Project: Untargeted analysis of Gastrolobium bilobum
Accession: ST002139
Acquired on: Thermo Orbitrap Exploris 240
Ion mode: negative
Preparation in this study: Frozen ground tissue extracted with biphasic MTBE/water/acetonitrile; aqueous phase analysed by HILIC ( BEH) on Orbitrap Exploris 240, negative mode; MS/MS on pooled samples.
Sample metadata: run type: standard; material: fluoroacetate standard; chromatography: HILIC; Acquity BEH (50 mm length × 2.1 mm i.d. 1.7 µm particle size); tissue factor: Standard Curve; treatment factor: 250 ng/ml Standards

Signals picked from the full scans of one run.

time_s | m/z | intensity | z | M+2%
59 | 227.0605 | 5.0e4 | - | -
59 | 220.8985 | 3.2e4 | - | -
60 | 201.9969 | 1.8e5 | - | -
60 | 185.0067 | 5.7e4 | - | -
60 | 156.0181 | 3.4e4 | - | -
60 | 201.9577 | 3.2e4 | - | -
60 | 66.0098 | 1.1e5 | - | -
60 | 134.0473 | 1.1e5 | - | -
60 | 68.0016 | 1.0e5 | - | -
60 | 206.9888 | 5.8e4 | - | -
60 | 145.9497 | 5.0e4 | - | -
60 | 80.0016 | 3.7e4 | - | -
60 | 165.0190 | 3.5e4 | - | -
60 | 334.8917 | 3.1e4 | - | -
60 | 199.0066 | 2.4e4 | - | -
60 | 389.1330 | 1.2e5 | - | -
60 | 245.8751 | 7.3e4 | - | -
60 | 132.9002 | 6.5e4 | - | -
60 | 362.1414 | 5.9e4 | - | -
60 | 372.0322 | 5.4e4 | - | -
60 | 174.8872 | 3.4e4 | - | -
60 | 223.9789 | 3.2e4 | - | -
60 | 319.1161 | 1.5e5 | - | -
60 | 68.9958 | 8.5e4 | - | -
60 | 389.0423 | 6.3e4 | - | -
60 | 150.8896 | 5.4e4 | - | -
60 | 217.9709 | 4.3e4 | - | -
60 | 207.9187 | 3.1e4 | - | -
60 | 121.9441 | 9.6e4 | - | -
60 | 401.0731 | 6.5e4 | - | -
60 | 135.9210 | 6.3e4 | - | -
60 | 196.9470 | 5.2e4 | - | -
60 | 265.9507 | 3.9e4 | - | -
60 | 134.0475 | 1.4e5 | - | -
60 | 217.9446 | 4.3e4 | - | -
60 | 170.9442 | 3.5e4 | - | -
60 | 265.9121 | 3.4e4 | - | -
60 | 375.0703 | 3.3e4 | - | -
60 | 306.0796 | 1.5e5 | - | -
60 | 144.9919 | 3.5e4 | - | -
60 | 315.8933 | 2.7e4 | - | -
61 | 162.9399 | 2.1e5 | - | -
61 | 157.9009 | 7.6e4 | - | -
61 | 412.0343 | 6.4e4 | - | -
61 | 426.0500 | 4.0e4 | - | -
61 | 118.9267 | 2.7e4 | - | -
61 | 222.9628 | 2.6e4 | - | -
61 | 164.9379 | 2.8e4 | - | -
61 | 371.0316 | 2.6e5 | - | -
61 | 308.0772 | 5.5e4 | - | -
61 | 118.9307 | 3.9e4 | - | -
61 | 128.9596 | 2.0e5 | - | -
61 | 435.0960 | 1.7e5 | 1 | -
61 | 384.0959 | 6.9e4 | - | -
61 | 339.2000 | 6.8e4 | - | -
61 | 97.9650 | 2.7e4 | - | -
61 | 305.8762 | 2.7e4 | - | -
61 | 270.1029 | 2.7e4 | - | -
61 | 294.9820 | 2.6e4 | - | -
61 | 203.0742 | 2.5e4 | - | -
61 | 184.9159 | 3.0e4 | - | -
61 | 410.1619 | 2.8e4 | - | -
62 | 379.1565 | 3.3e4 | - | -
62 | 311.1687 | 2.3e5 | - | -
62 | 297.1530 | 1.3e5 | - | -
62 | 213.0155 | 2.9e4 | - | -
62 | 273.8829 | 2.5e4 | - | -
62 | 129.9758 | 2.8e5 | - | -
62 | 391.0441 | 3.2e4 | - | -
62 | 280.9086 | 3.2e4 | - | -
62 | 187.0976 | 2.5e4 | - | -
62 | 281.9246 | 3.7e4 | - | -
62 | 330.0894 | 3.7e4 | - | -
62 | 234.0342 | 2.8e4 | - | -
62 | 325.1843 | 1.9e5 | 1 | -
62 | 121.0394 | 3.7e4 | - | -
62 | 63.9926 | 3.9e4 | - | -
62 | 298.1565 | 2.7e4 | - | -
62 | 206.9218 | 2.6e4 | - | -
63 | 135.9710 | 3.0e4 | - | -
63 | 315.8934 | 4.0e4 | - | -
63 | 182.9845 | 3.2e4 | - | -
63 | 94.9250 | 3.1e4 | - | -
63 | 122.0234 | 2.5e4 | - | -
63 | 156.0182 | 2.9e4 | - | -
63 | 312.1722 | 5.7e4 | - | -
63 | 236.8305 | 3.1e4 | - | -
63 | 134.0475 | 4.9e4 | - | -
63 | 112.9993 | 2.5e4 | - | -
63 | 300.9206 | 2.5e4 | - | -
63 | 291.2002 | 5.3e4 | - | -
63 | 238.9316 | 3.2e4 | - | -
63 | 118.0160 | 2.9e4 | - | -
63 | 277.1843 | 6.4e4 | - | -
63 | 305.2159 | 4.3e4 | - | -
63 | 203.0738 | 2.9e4 | - | -
63 | 316.7391 | 2.5e4 | - | -
64 | 229.0014 | 2.9e4 | - | -
64 | 170.9442 | 2.7e4 | - | -
64 | 192.8406 | 2.4e4 | - | -
